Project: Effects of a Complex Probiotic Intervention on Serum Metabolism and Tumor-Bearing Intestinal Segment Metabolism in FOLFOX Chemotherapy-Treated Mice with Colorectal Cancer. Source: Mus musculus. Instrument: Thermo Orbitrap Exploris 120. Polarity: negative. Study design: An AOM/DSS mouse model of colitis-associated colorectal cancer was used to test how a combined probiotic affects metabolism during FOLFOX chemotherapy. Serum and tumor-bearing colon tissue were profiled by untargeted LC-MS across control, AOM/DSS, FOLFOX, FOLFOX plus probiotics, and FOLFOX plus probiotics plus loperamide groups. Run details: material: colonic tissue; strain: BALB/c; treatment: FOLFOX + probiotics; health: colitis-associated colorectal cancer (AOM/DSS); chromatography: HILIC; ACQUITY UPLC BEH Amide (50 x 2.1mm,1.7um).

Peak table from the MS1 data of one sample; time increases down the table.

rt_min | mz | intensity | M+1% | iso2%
2.53 | 219.080 | 3.6e5 | - | -
2.53 | 167.020 | 2.9e5 | - | -
2.53 | 501.193 | 2.9e5 | - | -
2.53 | 234.998 | 2.5e5 | - | -
2.53 | 428.250 | 2.5e5 | - | -
2.53 | 273.100 | 2.4e5 | - | -
2.53 | 364.123 | 2.4e5 | - | -
2.53 | 158.082 | 2.3e5 | - | -
2.53 | 205.065 | 2.3e5 | - | -
2.53 | 150.022 | 2.1e5 | - | -
2.53 | 291.094 | 1.7e5 | - | -
2.53 | 275.117 | 1.7e5 | - | -
2.53 | 277.216 | 1.6e5 | - | -
2.55 | 303.080 | 1.1e6 | - | -
2.55 | 254.079 | 9.5e5 | - | -
2.55 | 410.129 | 8.0e5 | 18 | -
2.55 | 385.071 | 4.5e5 | - | -
2.55 | 445.198 | 4.4e5 | - | -
2.55 | 319.054 | 3.9e5 | - | -
2.55 | 244.099 | 3.6e5 | - | -
2.55 | 146.082 | 3.3e5 | - | -
2.55 | 219.100 | 3.2e5 | - | -
2.55 | 256.076 | 3.1e5 | - | -
2.55 | 363.139 | 2.6e5 | - | -
2.55 | 119.016 | 1.5e5 | - | -
2.56 | 439.192 | 1.7e6 | 19 | -
2.56 | 300.105 | 9.4e5 | - | -
2.56 | 392.118 | 8.3e5 | 17 | -
2.56 | 346.160 | 4.3e5 | - | -
2.56 | 316.079 | 3.3e5 | - | -
2.56 | 481.202 | 1.7e5 | - | -
2.56 | 275.072 | 1.7e5 | - | -
2.56 | 300.093 | 1.6e5 | - | -
2.56 | 231.940 | 1.5e5 | - | -
2.57 | 428.176 | 6.2e5 | - | -
2.57 | 398.165 | 5.2e5 | - | -
2.57 | 219.977 | 4.0e5 | - | -
2.57 | 365.118 | 2.7e5 | - | -
2.57 | 354.101 | 2.5e5 | - | -
2.57 | 409.144 | 2.2e5 | - | -
2.57 | 324.092 | 2.2e5 | - | -
2.57 | 306.129 | 2.2e5 | - | -
2.57 | 203.999 | 1.9e5 | - | -
2.57 | 308.109 | 1.4e5 | - | -
2.58 | 144.030 | 1.5e6 | 7 | -
2.58 | 103.003 | 1.3e6 | - | -
2.58 | 278.114 | 1.2e6 | 13 | -
2.58 | 247.165 | 3.0e5 | - | -
2.58 | 102.056 | 1.9e5 | - | -
2.58 | 356.097 | 1.8e5 | - | -
2.58 | 410.146 | 1.8e5 | - | -
2.59 | 235.075 | 3.9e5 | - | -
2.59 | 387.176 | 3.7e5 | - | -
2.59 | 175.984 | 3.6e5 | - | -
2.59 | 374.144 | 3.5e5 | - | -
2.59 | 366.202 | 2.8e5 | - | -
2.59 | 231.098 | 2.0e5 | - | -
2.59 | 128.071 | 1.6e5 | - | -
2.60 | 155.020 | 1.2e6 | - | -
2.60 | 327.191 | 8.8e5 | - | -
2.60 | 330.166 | 5.1e5 | - | -
2.60 | 353.192 | 3.9e5 | - | -
2.60 | 113.024 | 3.3e5 | - | -
2.60 | 269.087 | 3.2e5 | - | -
2.60 | 548.374 | 2.4e5 | - | -
2.60 | 252.144 | 2.0e5 | - | -
2.60 | 299.098 | 1.6e5 | - | -
2.61 | 189.066 | 1.4e6 | 9 | -
2.61 | 119.034 | 1.3e6 | 6 | -
2.61 | 398.264 | 9.9e5 | 20 | -
2.61 | 278.087 | 9.4e5 | 13 | -
2.61 | 208.118 | 7.4e5 | 10 | -
2.61 | 227.139 | 6.8e5 | 14 | -
2.61 | 308.134 | 6.4e5 | - | -
2.61 | 340.160 | 6.0e5 | - | -
2.61 | 99.008 | 5.8e5 | - | -
2.61 | 225.108 | 5.4e5 | - | -
2.61 | 188.082 | 4.9e5 | - | -
2.61 | 177.040 | 4.1e5 | - | -
2.61 | 262.092 | 3.8e5 | - | -
2.61 | 321.129 | 3.4e5 | - | -
2.61 | 323.217 | 3.3e5 | - | -
2.61 | 251.124 | 3.0e5 | - | -
2.61 | 226.074 | 3.0e5 | - | -
2.61 | 393.186 | 2.8e5 | - | -
2.61 | 268.121 | 2.5e5 | - | -
2.61 | 233.113 | 2.2e5 | - | -
2.61 | 367.299 | 2.1e5 | - | -
2.61 | 308.116 | 1.9e5 | - | -
2.61 | 143.034 | 1.9e5 | - | -
2.61 | 279.192 | 1.9e5 | - | -
2.61 | 335.217 | 1.8e5 | - | -
2.61 | 258.145 | 1.7e5 | - | -
2.61 | 304.150 | 1.7e5 | - | -
2.61 | 159.029 | 1.6e5 | - | -
2.61 | 292.150 | 1.6e5 | - | -
2.61 | 180.087 | 1.4e5 | - | -
2.62 | 209.066 | 1.1e6 | 7 | -
2.62 | 154.036 | 8.8e5 | - | -
2.62 | 283.163 | 7.1e5 | - | -
